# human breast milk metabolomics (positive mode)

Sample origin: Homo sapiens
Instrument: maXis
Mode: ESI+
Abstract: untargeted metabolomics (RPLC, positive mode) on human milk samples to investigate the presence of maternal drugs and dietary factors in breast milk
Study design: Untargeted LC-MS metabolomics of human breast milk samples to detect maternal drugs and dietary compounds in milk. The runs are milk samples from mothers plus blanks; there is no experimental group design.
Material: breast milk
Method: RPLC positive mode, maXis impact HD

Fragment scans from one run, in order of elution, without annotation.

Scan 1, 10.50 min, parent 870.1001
# M/Z | norm. int.
203.1289 | 1000
475.2890 | 651
117.0905 | 594
226.9546 | 581
87.0445 | 568
175.1355 | 546
229.1410 | 458
591.3722 | 458
157.1245 | 450
417.2539 | 441

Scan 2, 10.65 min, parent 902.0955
# M/Z | norm. int.
902.1016 | 1000
87.0453 | 432
226.9533 | 366
200.1222 | 249
204.1324 | 244
261.1677 | 238
326.9992 | 183
707.4517 | 170
101.0974 | 168
177.1160 | 168

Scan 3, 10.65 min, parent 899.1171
# M/Z | norm. int.
145.0863 | 1000
117.0901 | 916
203.1246 | 866
87.0429 | 803
200.1216 | 774
157.1275 | 726
261.1704 | 726
765.4861 | 676
649.4125 | 648
226.9505 | 634

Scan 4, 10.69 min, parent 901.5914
# M/Z | norm. int.
901.5961 | 1000
649.4127 | 489
233.1753 | 374
362.9202 | 371
226.9518 | 364
899.5975 | 348
145.0832 | 315
158.9636 | 312
203.1320 | 298
79.0646 | 269

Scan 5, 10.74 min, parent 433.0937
# M/Z | norm. int.
365.1040 | 1000
226.9538 | 338
158.9648 | 317
159.9732 | 211
90.9785 | 190
162.9980 | 185
366.1140 | 173
431.2939 | 150
240.0840 | 127
263.0097 | 123

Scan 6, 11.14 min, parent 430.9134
# M/Z | norm. int.
365.1049 | 1000
158.9635 | 566
90.9763 | 281
226.9519 | 277
429.2782 | 183
347.0917 | 168
429.3235 | 152
305.0822 | 135
161.0195 | 134
159.9679 | 123

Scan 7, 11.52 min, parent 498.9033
# M/Z | norm. int.
365.1069 | 1000
226.9513 | 678
158.9656 | 475
90.9764 | 278
186.1101 | 205
91.9810 | 166
211.0061 | 166
297.1118 | 154
58.9860 | 149
149.9869 | 147

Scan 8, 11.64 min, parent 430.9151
# M/Z | norm. int.
158.9633 | 1000
365.1056 | 908
226.9523 | 493
90.9783 | 468
429.2796 | 263
366.1042 | 175
213.0154 | 170
161.0199 | 139
229.0054 | 130
123.0828 | 128

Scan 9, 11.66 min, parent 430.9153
# M/Z | norm. int.
365.1055 | 1000
226.9524 | 710
90.9770 | 602
158.9644 | 549
366.1099 | 180
429.3184 | 137
96.9244 | 129
150.1550 | 124
88.0471 | 119
159.9608 | 114

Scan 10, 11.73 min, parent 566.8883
# M/Z | norm. int.
226.9518 | 1000
158.9669 | 438
267.0467 | 243
163.0019 | 233
365.1036 | 233
90.9770 | 224
226.9777 | 216
294.9306 | 202
403.0173 | 187
177.0114 | 175

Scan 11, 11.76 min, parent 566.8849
# M/Z | norm. int.
226.9505 | 1000
158.9642 | 493
365.0948 | 397
267.0433 | 240
90.9755 | 238
311.2935 | 179
162.9987 | 159
564.3744 | 156
177.0141 | 154
161.0205 | 150

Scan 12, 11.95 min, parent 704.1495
# M/Z | norm. int.
226.9528 | 1000
87.0438 | 337
90.9769 | 334
262.1794 | 319
247.2032 | 307
158.9655 | 297
359.1970 | 297
371.2280 | 263
184.9819 | 241
645.5417 | 236

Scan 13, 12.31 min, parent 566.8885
# M/Z | norm. int.
226.9525 | 1000
158.9647 | 443
267.0450 | 191
365.1063 | 188
343.2322 | 183
177.0102 | 161
203.0650 | 135
403.0199 | 130
237.0371 | 128
230.9894 | 126

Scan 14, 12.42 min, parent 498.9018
# M/Z | norm. int.
158.9651 | 1000
226.9521 | 763
365.1069 | 683
162.9998 | 346
161.0192 | 321
90.9770 | 280
226.9910 | 256
172.0971 | 209
297.9870 | 180
213.0114 | 178

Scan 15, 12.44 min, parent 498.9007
# M/Z | norm. int.
365.1044 | 1000
158.9672 | 712
226.9499 | 484
90.9777 | 447
172.0991 | 305
163.0000 | 267
161.0168 | 238
87.0418 | 148
412.2644 | 144
151.1255 | 136

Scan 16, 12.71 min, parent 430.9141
# M/Z | norm. int.
365.1057 | 1000
158.9636 | 658
90.9761 | 421
226.9545 | 285
429.2974 | 188
366.1045 | 158
87.0482 | 139
343.2157 | 139
119.0887 | 135
343.2502 | 120

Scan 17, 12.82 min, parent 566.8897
# M/Z | norm. int.
226.9518 | 1000
90.9769 | 621
158.9653 | 589
177.0152 | 284
267.0452 | 284
365.1018 | 252
162.9963 | 224
213.0109 | 211
191.0315 | 175
158.0859 | 160

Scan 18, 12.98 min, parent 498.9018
# M/Z | norm. int.
158.9654 | 1000
365.1082 | 489
226.9529 | 444
107.9643 | 195
343.2265 | 189
90.9776 | 186
186.1091 | 104
255.0985 | 104
163.0038 | 102
366.1037 | 100

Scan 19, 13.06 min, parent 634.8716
# M/Z | norm. int.
226.9506 | 1000
365.1029 | 388
158.9659 | 155
175.9596 | 133
107.0875 | 129
267.0486 | 121
343.2195 | 121
216.9756 | 116
261.0330 | 116
227.0039 | 114

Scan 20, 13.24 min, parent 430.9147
# M/Z | norm. int.
365.1063 | 1000
158.9627 | 610
90.9770 | 587
226.9525 | 537
162.9969 | 166
429.2847 | 154
366.1089 | 132
177.0119 | 117
159.9706 | 115
213.7811 | 103

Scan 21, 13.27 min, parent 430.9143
# M/Z | norm. int.
365.1051 | 1000
158.9653 | 699
90.9776 | 421
226.9510 | 357
429.2930 | 188
366.1097 | 160
177.0146 | 128
162.9980 | 120
161.0210 | 117
101.0617 | 103

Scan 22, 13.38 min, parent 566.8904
# M/Z | norm. int.
158.9649 | 1000
226.9516 | 800
107.9662 | 231
90.9764 | 193
365.1059 | 180
213.0132 | 170
162.9995 | 152
247.0382 | 143
148.9832 | 138
227.9552 | 136

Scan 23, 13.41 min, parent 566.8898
# M/Z | norm. int.
226.9520 | 1000
158.9650 | 817
90.9762 | 499
267.0478 | 387
107.9683 | 206
335.0363 | 202
148.9874 | 195
403.0232 | 188
365.1093 | 183
357.0255 | 176

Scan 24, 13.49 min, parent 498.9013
# M/Z | norm. int.
365.1087 | 1000
158.9643 | 718
226.9521 | 586
90.9782 | 250
366.1093 | 229
148.9819 | 146
135.0060 | 141
101.0595 | 133
203.0662 | 128
268.1154 | 123

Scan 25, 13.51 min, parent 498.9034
# M/Z | norm. int.
158.9650 | 1000
365.1052 | 655
226.9537 | 392
213.0153 | 220
90.9776 | 215
366.1049 | 188
184.9788 | 155
161.0188 | 129
497.3916 | 115
383.2894 | 111

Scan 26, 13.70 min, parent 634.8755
# M/Z | norm. int.
226.9536 | 1000
158.9655 | 600
163.0002 | 187
267.0439 | 173
631.4034 | 146
632.4221 | 137
175.1009 | 133
365.1154 | 133
244.9988 | 132
329.2141 | 116

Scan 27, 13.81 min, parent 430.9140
# M/Z | norm. int.
158.9653 | 1000
365.1054 | 774
90.9766 | 580
226.9544 | 526
213.0098 | 199
429.2859 | 193
304.0944 | 119
202.0170 | 112
243.0801 | 109
345.1648 | 109

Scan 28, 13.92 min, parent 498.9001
# M/Z | norm. int.
158.9632 | 1000
226.9523 | 794
365.1039 | 645
213.0123 | 272
90.9757 | 263
163.0078 | 204
366.1013 | 146
429.3188 | 146
165.0843 | 125
431.2999 | 125

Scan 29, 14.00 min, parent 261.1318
# M/Z | norm. int.
261.1325 | 1000
189.0897 | 531
245.1602 | 284
149.0584 | 219
179.1088 | 202
204.1064 | 202
122.0603 | 183
206.1164 | 181
123.0454 | 179
107.9683 | 174
